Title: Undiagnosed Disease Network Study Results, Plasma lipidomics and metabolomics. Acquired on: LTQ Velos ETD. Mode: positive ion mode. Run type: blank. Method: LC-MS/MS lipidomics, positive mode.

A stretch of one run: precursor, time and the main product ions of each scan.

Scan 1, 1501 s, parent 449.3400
n         m/e       I
1         432.256   19
2         431.311   100
3         413.333   16
4         391.260   18
5         389.246   27
6         335.238   28
7         291.178   16
8         290.262   17
9         239.148   15
10        141.145   19

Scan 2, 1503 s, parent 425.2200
n         m/e       I
1         408.315   27
2         407.296   77
3         406.322   18
4         383.228   12
5         379.374   9
6         367.202   12
7         365.179   100
8         337.075   11
9         295.121   11
10        123.074   10

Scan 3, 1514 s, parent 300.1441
n         m/e       I
1         283.121   100
2         282.082   53
3         273.157   5
4         271.204   5
5         254.150   8
6         241.074   5
7         240.296   17
8         200.069   25
9         199.007   40
10        183.202   7

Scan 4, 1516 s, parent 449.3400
n         m/e       I
1         432.340   19
2         431.307   100
3         413.287   14
4         391.350   11
5         389.274   23
6         335.135   28
7         291.141   15
8         290.172   11
9         142.146   13
10        141.153   16

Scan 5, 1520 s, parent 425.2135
n         m/e       I
1         408.367   27
2         407.298   67
3         406.375   13
4         389.120   10
5         379.366   9
6         367.319   14
7         365.214   100
8         337.321   12
9         295.164   16
10        267.155   10

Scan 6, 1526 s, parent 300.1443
n         m/e       I
1         283.194   100
2         282.311   64
3         265.285   7
4         264.246   12
5         258.176   6
6         254.271   9
7         243.253   6
8         200.166   24
9         199.145   33
10        196.164   5

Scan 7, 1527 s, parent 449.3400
n         m/e       I
1         432.251   24
2         431.362   100
3         413.344   24
4         403.335   12
5         391.238   16
6         389.180   26
7         335.168   32
8         291.230   13
9         290.293   12
10        141.088   15

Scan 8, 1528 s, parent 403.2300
n         m/e       I
1         386.221   4
2         385.265   15
3         384.307   6
4         361.250   5
5         329.121   44
6         313.261   3
7         284.288   21
8         283.255   100

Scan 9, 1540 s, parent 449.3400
n         m/e       I
1         432.333   19
2         431.359   100
3         413.311   17
4         389.192   46
5         361.371   16
6         335.133   46
7         291.218   26
8         290.148   21
9         239.222   16
10        141.100   19

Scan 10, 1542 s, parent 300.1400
n         m/e       I
1         283.142   100
2         282.098   68
3         265.208   6
4         256.111   6
5         254.288   11
6         240.303   26
7         225.273   6
8         200.139   32
9         199.059   46
10        143.153   6

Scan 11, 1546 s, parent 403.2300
n         m/e       I
1         386.321   4
2         385.300   19
3         384.285   6
4         361.254   5
5         329.162   42
6         284.286   23
7         283.303   100
8         273.139   4

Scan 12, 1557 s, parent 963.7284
n         m/e       I
1         946.741   8
2         945.747   32
3         927.798   4
4         655.470   100
5         347.226   20
6         291.220   26

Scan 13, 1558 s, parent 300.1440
n         m/e       I
1         283.140   100
2         282.245   89
3         272.258   7
4         258.258   12
5         254.280   13
6         243.973   7
7         240.248   15
8         212.205   7
9         200.136   33
10        199.171   45

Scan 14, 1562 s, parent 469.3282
n         m/e       I
1         460.740   7
2         452.335   47
3         451.336   100
4         427.345   11
5         411.182   9
6         409.261   24
7         381.226   5
8         339.229   9
9         329.147   38
10        213.098   10

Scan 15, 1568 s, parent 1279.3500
n         m/e       I
1         504.168   38
2         503.055   40
3         431.102   66
4         430.097   62
5         429.088   85
6         357.037   44
7         356.051   59
8         355.041   100
9         340.990   42
10        281.041   52

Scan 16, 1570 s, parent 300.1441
n         m/e       I
1         283.238   100
2         282.140   84
3         265.139   7
4         264.203   16
5         258.316   9
6         254.221   14
7         243.131   9
8         240.211   20
9         200.166   33
10        199.069   56

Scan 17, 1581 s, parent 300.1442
n         m/e       I
1         283.216   100
2         282.207   87
3         264.129   7
4         259.308   7
5         254.288   13
6         240.179   15
7         237.264   8
8         226.281   6
9         200.174   48
10        199.065   46

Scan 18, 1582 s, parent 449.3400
n         m/e       I
1         431.323   100
2         391.258   14
3         389.336   25
4         369.401   16
5         335.177   32
6         291.137   26
7         290.124   17
8         239.159   18
9         142.136   14
10        141.149   19

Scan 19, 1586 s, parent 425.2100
n         m/e       I
1         408.307   33
2         407.321   87
3         406.338   15
4         389.318   9
5         367.289   11
6         365.236   100
7         337.298   8
8         295.208   13
9         281.251   8
10        239.138   7

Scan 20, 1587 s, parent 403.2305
n         m/e       I
1         386.290   5
2         385.257   19
3         384.208   7
4         361.165   5
5         329.081   51
6         284.248   21
7         283.264   100
8         273.030   4

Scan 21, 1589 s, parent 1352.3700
n         m/e       I
1         503.049   33
2         431.137   34
3         430.103   40
4         429.036   100
5         357.039   27
6         356.111   30
7         355.009   75
8         341.034   38
9         325.026   25
10        280.992   21

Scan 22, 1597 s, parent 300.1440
n         m/e       I
1         283.138   100
2         282.179   93
3         281.296   7
4         268.249   13
5         264.264   9
6         254.157   16
7         240.261   24
8         239.201   11
9         200.160   39
10        199.137   80

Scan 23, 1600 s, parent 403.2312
n         m/e       I
1         386.240   5
2         385.317   19
3         384.280   7
4         361.346   5
5         329.108   48
6         284.258   22
7         283.249   100
8         273.135   4

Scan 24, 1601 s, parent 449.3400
n         m/e       I
1         432.208   19
2         431.314   100
3         413.247   14
4         391.294   15
5         389.252   32
6         335.260   34
7         291.232   21
8         290.211   17
9         239.093   16
10        141.063   26

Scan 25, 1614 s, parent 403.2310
n         m/e       I
1         385.232   4
2         384.229   10
3         284.267   25
4         283.263   100

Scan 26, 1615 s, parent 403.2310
n         m/e       I
1         386.250   6
2         385.296   18
3         384.309   7
4         361.250   6
5         343.261   3
6         329.170   48
7         284.284   23
8         283.260   100
9         273.056   4

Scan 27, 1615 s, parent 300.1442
n         m/e       I
1         283.179   100
2         282.243   64
3         281.311   11
4         268.117   7
5         264.209   8
6         254.247   11
7         241.239   10
8         240.118   14
9         200.111   30
10        199.043   54

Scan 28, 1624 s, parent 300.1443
n         m/e       I
1         283.203   100
2         282.201   71
3         281.273   5
4         265.305   7
5         258.146   11
6         241.207   5
7         237.228   6
8         212.124   5
9         200.107   22
10        199.085   48

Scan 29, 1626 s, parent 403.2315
n         m/e       I
1         386.267   4
2         385.292   17
3         384.304   7
4         361.197   6
5         329.138   48
6         284.290   21
7         283.264   100
8         273.050   4

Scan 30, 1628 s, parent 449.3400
n         m/e       I
1         431.358   100
2         430.502   24
3         391.346   16
4         389.286   20
5         335.137   33
6         291.157   14
7         290.162   15
8         239.210   14
9         142.157   15
10        141.123   21

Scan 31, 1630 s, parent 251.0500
n         m/e       I
1         233.178   100
2         215.185   27
3         209.223   26
4         193.217   17
5         191.156   27
6         187.199   11
7         175.149   70
8         133.151   25
9         123.134   19
10        117.155   27

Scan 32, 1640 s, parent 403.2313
n         m/e       I
1         386.243   4
2         385.277   19
3         384.242   8
4         361.126   6
5         329.105   49
6         284.217   22
7         283.234   100
8         273.041   4

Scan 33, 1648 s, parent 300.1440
n         m/e       I
1         283.189   100
2         282.220   86
3         281.205   7
4         265.228   14
5         258.208   8
6         254.089   9
7         244.124   6
8         240.272   20
9         200.058   25
10        199.166   51

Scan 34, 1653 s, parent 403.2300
n         m/e       I
1         386.170   6
2         385.299   14
3         384.327   8
4         361.275   4
5         329.101   43
6         284.252   20
7         283.249   100
8         273.210   4

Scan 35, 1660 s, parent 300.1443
n         m/e       I
1         283.136   100
2         282.209   95
3         265.211   14
4         258.228   17
5         254.204   18
6         243.277   12
7         240.111   21
8         239.257   14
9         200.114   45
10        199.020   56

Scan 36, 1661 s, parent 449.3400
n         m/e       I
1         431.316   100
2         430.367   17
3         413.336   13
4         391.345   13
5         389.226   27
6         335.138   31
7         291.186   17
8         290.187   13
9         142.124   19
10        141.118   24

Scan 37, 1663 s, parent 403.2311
n         m/e       I
1         385.232   4
2         384.228   12
3         284.267   22
4         283.263   100

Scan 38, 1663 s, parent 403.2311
n         m/e       I
1         386.244   3
2         385.275   16
3         384.279   8
4         361.185   6
5         329.086   45
6         284.260   21
7         283.275   100
8         273.082   4

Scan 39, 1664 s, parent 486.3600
n         m/e       I
1         387.008   48
2         329.173   72
3         298.119   48
4         283.259   50
5         265.142   67
6         201.088   42
7         191.107   100
8         144.112   41
9         133.084   48
10        106.050   84

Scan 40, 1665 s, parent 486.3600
n         m/e       I
1         469.261   47
2         468.350   41
3         467.438   9
4         451.217   8
5         450.265   7
6         428.294   10
7         426.348   13
8         401.190   7
9         399.863   6
10        399.200   100

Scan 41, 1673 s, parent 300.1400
n         m/e       I
1         283.212   100
2         282.164   77
3         265.233   7
4         258.228   10
5         254.252   8
6         243.189   7
7         240.252   12
8         225.249   6
9         200.086   22
10        199.093   42

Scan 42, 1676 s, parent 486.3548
n         m/e       I
1         468.187   41
2         360.045   42
3         354.185   42
4         337.396   36
5         283.262   100
6         164.080   44
7         161.175   49
8         142.938   52
9         109.101   36
10        102.128   42

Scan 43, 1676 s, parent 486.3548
n         m/e       I
1         477.674   7
2         469.348   48
3         468.441   55
4         467.343   7
5         451.198   13
6         442.446   6
7         428.353   12
8         426.401   14
9         401.220   10
10        399.236   100

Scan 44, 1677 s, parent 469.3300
n         m/e       I
1         460.220   6
2         452.393   47
3         451.366   100
4         450.358   15
5         427.470   13
6         411.313   7
7         409.146   29
8         329.244   29
9         213.081   11
10        157.045   5

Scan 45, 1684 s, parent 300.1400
n         m/e       I
1         283.180   100
2         282.291   55
3         281.284   10
4         264.278   12
5         258.300   13
6         255.197   10
7         241.187   8
8         240.194   22
9         200.144   28
10        199.135   65

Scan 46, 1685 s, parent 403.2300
n         m/e       I
1         386.320   4
2         385.343   15
3         384.469   7
4         361.163   6
5         343.341   3
6         329.149   36
7         284.298   20
8         283.289   100

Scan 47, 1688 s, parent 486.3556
n         m/e       I
1         429.173   40
2         401.241   39
3         329.173   51
4         311.292   71
5         283.262   100
6         255.234   68
7         190.205   44
8         172.053   37
9         106.050   39
10        101.059   53

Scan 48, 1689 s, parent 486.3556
n         m/e       I
1         477.168   6
2         469.283   35
3         468.445   46
4         467.421   13
5         451.115   7
6         428.382   8
7         426.267   9
8         401.244   9
9         399.240   100
10        283.296   8

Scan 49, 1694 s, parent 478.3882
n         m/e       I
1         461.317   100
2         460.358   80
3         459.427   25
4         443.208   28
5         442.342   20
6         421.277   15
7         420.280   19
8         419.237   13
9         418.373   17
10        393.245   16

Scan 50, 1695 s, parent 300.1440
n         m/e       I
1         283.258   83
2         282.210   100
3         281.035   10
4         271.282   8
5         265.114   10
6         264.324   9
7         254.262   11
8         239.216   11
9         200.138   32
10        199.072   43

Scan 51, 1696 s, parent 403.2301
n         m/e       I
1         386.216   4
2         385.308   16
3         384.307   6
4         361.187   4
5         329.119   37
6         284.282   22
7         283.267   100

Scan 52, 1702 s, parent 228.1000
n         m/e       I
1         211.154   80
2         210.227   100
3         200.195   17
4         193.187   64
5         192.137   33
6         188.064   26
7         187.054   45
8         186.241   21
9         170.141   72
10        169.149   31

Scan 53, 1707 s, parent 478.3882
n         m/e       I
1         469.784   19
2         461.307   100
3         460.390   94
4         459.418   35
5         443.252   35
6         421.202   15
7         420.217   17
8         419.324   14
9         418.353   36
10        393.184   26

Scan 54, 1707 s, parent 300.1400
n         m/e       I
1         283.210   100
2         282.157   84
3         264.200   8
4         258.322   18
5         256.258   9
6         254.263   8
7         241.246   8
8         226.235   9
9         200.095   30
10        199.087   46

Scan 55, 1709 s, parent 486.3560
n         m/e       I
1         441.484   30
2         401.262   32
3         343.127   49
4         330.323   30
5         329.175   43
6         283.264   100
7         255.231   53
8         149.012   26
9         109.100   30
10        97.065    27

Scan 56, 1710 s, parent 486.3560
n         m/e       I
1         469.336   38
2         468.470   34
3         467.808   14
4         451.312   8
5         450.285   6
6         428.362   9
7         426.313   10
8         401.219   11
9         399.289   100
10        311.247   5

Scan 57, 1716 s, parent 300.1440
n         m/e       I
1         283.215   100
2         282.179   88
3         265.180   9
4         258.164   9
5         244.202   9
6         243.131   9
7         239.115   9
8         200.193   37
9         199.077   46
10        169.119   10

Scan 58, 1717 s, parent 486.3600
n         m/e       I
1         415.294   31
2         343.126   47
3         329.175   40
4         311.289   36
5         283.263   100
6         281.137   33
7         271.245   37
8         126.940   34
9         106.049   53
10        101.060   37

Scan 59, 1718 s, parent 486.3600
n         m/e       I
1         477.518   4
2         469.312   36
3         468.355   47
4         467.558   13
5         451.285   6
6         450.369   6
7         428.297   7
8         426.394   7
9         401.163   10
10        399.250   100

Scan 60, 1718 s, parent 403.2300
n         m/e       I
1         384.228   6
2         284.267   22
3         283.263   100
